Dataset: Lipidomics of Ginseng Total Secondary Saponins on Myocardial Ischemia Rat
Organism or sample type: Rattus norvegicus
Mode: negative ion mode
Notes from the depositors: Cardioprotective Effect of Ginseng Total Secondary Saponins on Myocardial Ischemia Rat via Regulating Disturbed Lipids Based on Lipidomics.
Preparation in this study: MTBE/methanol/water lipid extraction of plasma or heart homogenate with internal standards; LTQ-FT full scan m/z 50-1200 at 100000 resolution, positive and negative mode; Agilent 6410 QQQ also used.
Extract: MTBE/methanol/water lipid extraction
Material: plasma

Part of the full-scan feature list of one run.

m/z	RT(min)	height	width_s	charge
723.503	3.28	1.6e4	7	1
836.588	3.39	2.1e4	4	1
456.237	4.84	2.3e4	4	1
867.477	4.99	8.2e4	4	1
456.237	4.99	6.8e4	4	1
713.474	4.99	1.9e4	4	1
456.231	4.99	1.7e4	5	1
740.493	4.99	1.4e4	5	1
524.225	4.99	1.1e4	4	-
826.559	4.99	1.1e4	3	-
512.300	6.99	2.3e4	7	1
586.316	7.10	1.7e4	5	1
562.316	7.19	8.2e3	5	1
538.316	7.32	7.3e4	8	1
538.308	7.32	1.0e4	8	-
606.303	7.32	7.9e3	7	-
619.290	7.34	1.0e4	5	1
564.332	7.49	1.9e5	5	1
1083.667	7.49	1.4e4	5	-
504.310	7.49	1.3e4	5	-
581.322	7.49	7.7e3	5	-
1107.668	7.50	1.2e4	4	1
588.331	7.52	1.9e5	7	1
526.316	7.52	2.2e4	7	1
656.319	7.52	1.3e4	7	-
612.331	7.61	1.8e5	4	1
680.319	7.61	1.1e4	5	-
632.318	7.65	3.1e4	10	1
504.310	7.65	1.8e4	11	1
581.321	7.65	1.4e4	8	1
564.331	7.67	6.0e5	7	1
1083.665	7.67	7.0e4	7	1
1107.665	7.69	1.3e5	7	1
1131.665	7.69	4.4e4	8	1
723.503	7.69	2.8e4	7	1
588.330	7.70	1.2e6	7	1
528.310	7.70	1.7e4	9	1
656.318	7.72	2.2e4	8	1
605.321	7.72	9.2e3	8	1
826.559	7.76	1.6e4	26	-
476.279	7.76	1.0e4	5	-
1019.614	7.76	9.5e3	4	1
500.279	7.78	2.1e4	5	1
1002.608	7.78	1.0e4	5	1
496.269	7.78	9.9e3	7	-
1026.609	7.78	9.6e3	5	-
483.274	7.80	1.9e4	5	1
540.320	7.81	1.2e4	8	-
552.331	7.83	4.5e4	7	1
1059.666	7.83	1.8e4	7	1
1047.666	7.83	1.1e4	5	1
1035.666	7.85	1.1e5	5	1
814.561	7.85	3.0e4	5	1
827.563	7.85	8.0e3	28	-
540.331	7.87	6.7e5	5	1
608.319	7.87	4.2e4	7	1
557.321	7.87	2.0e4	7	1
1103.655	7.87	1.0e4	5	1
480.310	7.89	1.3e4	8	-
614.347	7.90	2.4e4	5	1
820.518	7.92	8.3e3	5	-
452.279	7.94	8.3e3	5	-
483.273	7.96	4.1e5	5	1
936.560	7.96	1.1e4	5	-
809.466	7.96	9.5e3	4	-
967.555	7.98	1.7e5	4	1
740.493	7.98	4.5e4	19	1
853.578	7.98	2.9e4	8	1
551.261	7.98	2.9e4	5	1
989.536	7.98	1.8e4	4	1
978.607	8.01	1.3e5	5	1
540.316	8.01	9.2e3	12	-
1046.594	8.01	8.3e3	5	-
540.330	8.07	1.4e6	12	1
1035.662	8.07	5.8e5	7	1
480.310	8.09	4.3e4	9	1
1103.652	8.09	2.6e4	10	1
517.831	8.09	1.9e4	7	2
1052.653	8.09	9.0e3	10	1
509.289	8.10	9.4e4	5	1
540.321	8.10	1.6e4	7	1
557.321	8.12	1.7e4	13	1
608.318	8.14	3.6e4	13	1
947.612	8.16	8.2e4	5	1
452.279	8.16	2.8e4	7	1
1061.680	8.16	2.1e4	8	1
713.474	8.18	3.1e4	9	1
826.559	8.18	1.8e4	9	1
590.346	8.18	1.4e4	13	1
905.565	8.18	1.0e4	4	-
1004.622	8.23	7.0e4	5	1
962.576	8.23	1.4e4	7	1
509.792	8.25	9.5e3	4	-
509.288	8.27	4.5e5	8	1
1019.584	8.27	2.8e5	5	1
582.341	8.27	4.2e4	7	1
577.276	8.27	3.7e4	8	1
1041.567	8.27	1.9e4	5	1
1046.632	8.27	1.4e4	5	1
988.591	8.27	8.3e3	5	1
853.578	8.30	3.2e4	20	1
1030.639	8.32	7.6e4	7	1
740.493	8.32	4.8e4	22	1
1061.681	8.32	8.4e3	9	-
506.326	8.34	1.3e4	10	1
566.346	8.36	6.7e5	8	1
1087.698	8.36	5.0e4	7	1
634.334	8.38	3.3e4	8	1
583.337	8.38	1.6e4	7	1
1047.703	8.41	9.9e3	4	1
526.352	8.43	3.7e4	7	1
999.644	8.45	2.8e4	7	1
957.598	8.47	1.9e4	5	1
524.337	8.47	1.1e4	7	1
616.363	8.49	9.5e3	5	-
546.282	8.49	8.2e3	8	-
478.295	8.50	6.4e4	9	1
554.347	8.61	1.1e5	7	1
622.335	8.61	9.0e3	7	-
592.363	8.65	4.2e4	7	1
608.358	8.65	1.1e4	10	1
552.368	8.70	3.7e4	7	1
599.321	8.72	1.6e4	7	1
596.358	8.78	3.0e4	7	1
740.494	8.90	3.5e4	15	1
853.578	8.90	1.6e4	15	1
826.559	8.90	1.5e4	10	1
908.604	8.90	1.2e4	7	1
568.362	8.92	1.0e6	5	1
1091.730	8.92	8.9e4	5	1
636.350	8.92	5.4e4	8	1
713.474	8.92	3.0e4	17	1
585.353	8.92	2.4e4	8	1
558.334	8.92	1.1e4	7	-
480.310	9.03	1.4e4	5	-
636.350	9.10	5.2e4	10	1
585.352	9.10	2.6e4	10	1
723.503	9.12	4.0e4	8	1
558.333	9.12	1.2e4	10	1
1108.717	9.12	9.7e3	7	1
568.362	9.14	2.1e6	8	1
1091.726	9.14	4.3e5	7	1
508.341	9.16	8.5e4	6	1
1159.716	9.16	2.1e4	8	1
836.588	9.16	1.8e4	10	-
545.864	9.16	9.9e3	8	2
1003.676	9.19	1.4e4	4	1
1133.738	9.21	1.3e5	4	1
1045.686	9.23	1.6e4	8	1
611.348	9.23	1.0e4	12	-
480.310	9.26	7.2e4	5	1
480.303	9.26	1.4e4	6	-
610.293	9.26	8.8e3	12	1
1175.748	9.28	6.8e5	7	1
610.361	9.28	6.6e4	11	-
610.356	9.28	3.8e4	12	-
610.394	9.28	2.1e4	13	1
610.334	9.28	1.7e4	13	1
610.325	9.28	1.3e4	12	1
587.874	9.28	1.3e4	7	2
610.434	9.28	1.2e4	12	1
610.316	9.28	1.1e4	13	1
610.430	9.28	1.1e4	12	1
610.303	9.28	9.6e3	12	1
610.285	9.28	8.6e3	11	1
610.348	9.29	6.0e4	13	1
610.384	9.29	2.9e4	12	1
610.398	9.29	2.1e4	12	1
610.403	9.29	1.9e4	13	1
610.408	9.29	1.7e4	13	1
610.416	9.29	1.5e4	14	1
610.330	9.29	1.4e4	13	1
610.421	9.29	1.2e4	12	1
610.426	9.29	1.2e4	13	1
610.321	9.29	1.1e4	13	1
610.312	9.29	1.0e4	12	1
610.448	9.29	8.9e3	12	1
610.439	9.29	8.8e3	12	1
610.307	9.29	8.3e3	12	1
654.398	9.29	7.7e3	12	-
610.372	9.33	3.6e6	13	1
550.352	9.33	1.0e5	10	1
611.387	9.33	9.9e3	6	-
627.363	9.34	2.7e4	19	-
594.378	9.38	2.1e4	7	1
678.360	9.39	8.0e4	9	1
600.344	9.39	2.3e4	8	1
628.366	9.45	7.7e3	19	-
554.384	9.50	1.5e4	7	1
715.471	9.52	1.2e4	15	-
892.609	9.61	2.1e4	4	1
582.379	9.63	5.0e4	7	1
624.389	9.72	7.5e4	7	1
868.609	9.74	9.4e3	5	1
882.625	9.74	8.0e3	4	-
723.503	9.81	6.5e4	7	1
740.493	9.81	6.4e4	13	1
713.474	9.81	4.2e4	13	1
853.579	9.81	3.9e4	11	1
836.588	9.81	3.3e4	11	1
